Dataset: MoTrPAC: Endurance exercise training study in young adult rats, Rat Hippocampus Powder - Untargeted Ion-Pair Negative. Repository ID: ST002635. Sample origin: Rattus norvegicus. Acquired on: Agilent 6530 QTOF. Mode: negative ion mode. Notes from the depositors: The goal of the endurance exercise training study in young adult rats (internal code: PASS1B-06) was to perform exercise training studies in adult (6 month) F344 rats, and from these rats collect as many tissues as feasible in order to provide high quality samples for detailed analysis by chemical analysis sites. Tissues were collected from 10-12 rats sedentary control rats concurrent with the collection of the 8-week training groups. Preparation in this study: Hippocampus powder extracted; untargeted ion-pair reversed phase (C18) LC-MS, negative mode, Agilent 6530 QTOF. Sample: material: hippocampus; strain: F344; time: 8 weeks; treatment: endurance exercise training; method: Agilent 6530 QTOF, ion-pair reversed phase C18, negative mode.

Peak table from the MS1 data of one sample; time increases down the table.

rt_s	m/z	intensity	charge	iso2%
998	878.560	1.4e3	-	-
998	820.601	1.4e3	-	-
998	527.311	9.5e2	-	-
999	794.585	1.9e3	-	-
999	492.320	1.4e3	-	-
999	112.986	1.0e3	-	-
1000	886.571	1.8e3	-	-
1000	891.535	1.3e3	-	-
1000	836.510	9.6e2	-	-
1001	782.548	9.6e2	-	-
1002	934.514	2.2e3	-	-
1002	669.449	1.2e3	-	-
1003	888.566	1.4e3	-	-
1003	844.563	1.2e3	-	-
1004	417.323	2.6e3	1	-
1004	544.280	1.8e3	-	-
1004	874.581	1.2e3	-	-
1004	812.588	1.0e3	-	-
1005	494.329	1.5e3	-	-
1005	743.647	1.4e3	-	-
1005	917.544	1.0e3	-	-
1005	965.505	9.1e2	-	-
1006	880.523	1.6e3	-	-
1006	481.123	1.1e3	-	-
1006	892.539	1.1e3	-	-
1006	1161.472	1.0e3	-	-
1006	901.584	9.8e2	-	-
1006	835.523	9.6e2	-	-
1006	590.392	9.2e2	-	-
1007	935.519	1.5e3	-	-
1007	458.329	1.2e3	-	-
1007	415.324	1.1e3	-	-
1007	1050.482	1.0e3	-	-
1007	908.543	9.6e2	-	-
1007	812.507	9.5e2	-	-
1008	842.590	1.1e3	-	-
1008	495.139	9.0e2	-	-
1010	651.079	9.5e2	-	-
1011	762.536	1.9e3	-	-
1011	878.558	1.6e3	-	-
1011	1083.025	1.5e3	2	-
1011	1073.008	9.2e2	-	-
1012	704.582	1.4e3	-	-
1012	1094.514	1.2e3	-	-
1012	666.470	8.9e2	-	-
1013	794.586	2.4e3	-	-
1013	706.550	1.2e3	1	-
1013	825.599	9.8e2	-	-
1014	850.537	2.0e3	-	-
1014	852.501	1.5e3	-	-
1014	763.538	1.3e3	-	-
1015	847.558	1.4e3	-	-
1015	778.582	1.1e3	-	-
1015	899.534	9.5e2	-	-
1015	1054.227	9.3e2	-	-
1016	842.577	1.4e3	-	-
1016	484.277	1.1e3	-	-
1016	613.386	9.2e2	-	-
1016	758.577	9.1e2	-	-
1017	878.513	2.8e3	-	-
1017	1018.012	2.2e3	2	-
1017	774.587	1.8e3	-	-
1017	817.576	1.5e3	-	-
1017	1048.471	1.4e3	-	-
1017	863.566	9.3e2	-	-
1017	834.655	8.9e2	-	-
1020	529.274	3.8e3	-	-
1020	359.296	1.8e3	-	-
1020	538.198	1.6e3	-	-
1020	873.775	1.3e3	-	-
1020	1015.816	1.2e3	-	-
1020	886.614	1.1e3	-	-
1020	749.549	1.1e3	-	-
1020	639.398	1.0e3	-	-
1020	834.639	1.0e3	-	-
1020	841.476	9.5e2	-	-
1020	959.614	9.3e2	-	-
1021	649.527	3.3e3	1	23
1021	895.770	2.5e3	1	-
1021	614.251	2.2e3	-	-
1021	756.498	2.2e3	1	-
1021	426.277	1.7e3	-	-
1021	507.279	1.5e3	-	-
1021	734.505	1.4e3	1	-
1021	465.175	1.4e3	-	-
1021	143.991	1.4e3	-	-
1021	753.525	1.4e3	-	-
1021	1014.842	1.4e3	-	-
1021	878.559	1.4e3	-	-
1021	611.277	1.3e3	-	-
1021	874.780	1.3e3	-	-
1021	917.551	1.2e3	-	-
1021	1025.914	1.1e3	1	100
1021	255.233	1.0e3	-	-
1021	623.572	9.7e2	-	-
1022	535.223	3.4e3	-	-
1022	613.559	2.9e3	1	-
1022	425.276	2.2e3	-	-
1022	617.226	2.0e3	-	-
1022	652.502	1.8e3	1	-
1022	620.200	1.4e3	-	-
1022	561.486	1.3e3	-	-
1022	889.522	1.3e3	-	-
1022	696.255	1.1e3	-	-
1022	731.534	1.1e3	-	-
1022	511.257	1.0e3	-	-
1022	513.229	9.6e2	-	-
1023	1029.873	3.6e3	1	51
1023	428.252	2.4e3	1	24
1023	570.448	1.6e3	-	-
1023	1042.844	1.2e3	-	-
1023	759.476	9.5e2	-	-
1023	898.623	9.4e2	-	-
1023	410.162	9.4e2	-	-
1023	854.573	9.3e2	-	-
1024	510.254	1.7e3	-	-
1024	937.479	1.6e3	-	-
1024	957.973	1.6e3	1	72
1024	431.226	1.5e3	-	-
1024	959.463	1.4e3	2	-
1024	985.831	1.2e3	1	-
1024	530.277	1.1e3	-	-
1025	762.582	3.2e3	-	-
1025	847.568	1.3e3	-	-
1025	738.505	9.8e2	-	-
1025	853.554	9.4e2	-	-
1026	947.969	2.1e3	2	-
1026	1018.595	9.2e2	-	-
1027	615.536	1.5e3	-	-
1027	726.626	1.0e3	-	-
1027	918.478	9.7e2	-	-
1027	836.536	9.4e2	-	-
1028	391.284	1.9e3	-	-
1028	572.311	1.5e3	1	-
1028	565.346	1.4e3	-	-
1028	1076.504	1.3e3	1	-
1028	850.577	1.3e3	-	-
1028	312.171	1.1e3	-	-
1029	842.582	1.6e3	-	-
1029	957.471	1.4e3	1	-
1029	394.258	1.3e3	-	-
1029	862.576	1.2e3	-	-
1029	784.547	1.0e3	-	-
1029	848.659	9.9e2	-	-
1030	1116.510	3.9e3	2	-
1030	564.344	2.0e3	-	-
1030	977.911	1.5e3	1	-
1030	1137.514	1.4e3	2	-
1030	835.534	1.4e3	-	-
1030	1096.520	1.3e3	-	-
1030	937.976	1.3e3	2	-
1030	957.548	1.2e3	-	-
1031	1095.023	2.6e3	2	-
1031	1159.000	2.4e3	2	-
1031	1085.534	2.4e3	-	-
1031	762.535	2.0e3	-	-
1031	898.615	1.3e3	-	-
1031	851.540	1.2e3	-	-
1031	1105.036	1.1e3	2	-
1031	860.561	1.0e3	-	-
1031	964.495	9.9e2	-	-
1032	794.584	2.7e3	-	-
1032	446.330	2.2e3	-	-
1032	736.521	1.5e3	-	-
1032	545.282	1.3e3	-	-
1032	915.530	9.2e2	-	-
1033	763.585	1.8e3	-	-
1033	112.986	1.1e3	-	-
1034	409.311	2.4e3	-	-
1034	899.607	1.1e3	-	-
1034	669.449	9.7e2	-	-
1035	1076.029	1.6e3	-	-
1035	857.546	1.2e3	-	-
1035	838.618	1.0e3	-	-
1035	912.564	9.7e2	-	-
1035	749.619	9.5e2	-	-
1036	327.198	1.4e3	-	-
1036	561.358	1.1e3	-	-
1036	776.589	1.0e3	-	-
1037	844.557	3.7e3	-	-
1037	835.542	1.6e3	-	-
1037	861.567	1.6e3	-	-
1037	472.347	1.5e3	-	-
1038	862.623	1.7e3	-	-
1038	863.624	1.6e3	-	-
1038	714.628	1.1e3	-	-
1039	862.636	1.5e3	-	-
1039	778.575	1.2e3	-	-
1039	665.608	1.1e3	1	-
1039	754.504	1.0e3	-	-
1040	1076.523	1.9e3	1	-
1040	832.658	1.3e3	-	-
1040	808.484	9.3e2	-	-
1041	956.638	2.9e3	-	-
1041	734.618	2.2e3	-	-
1041	798.536	1.3e3	-	-
1041	894.635	9.6e2	-	-
1041	963.543	9.1e2	-	-
1042	745.608	2.1e3	-	-
1042	387.026	9.7e2	-	-
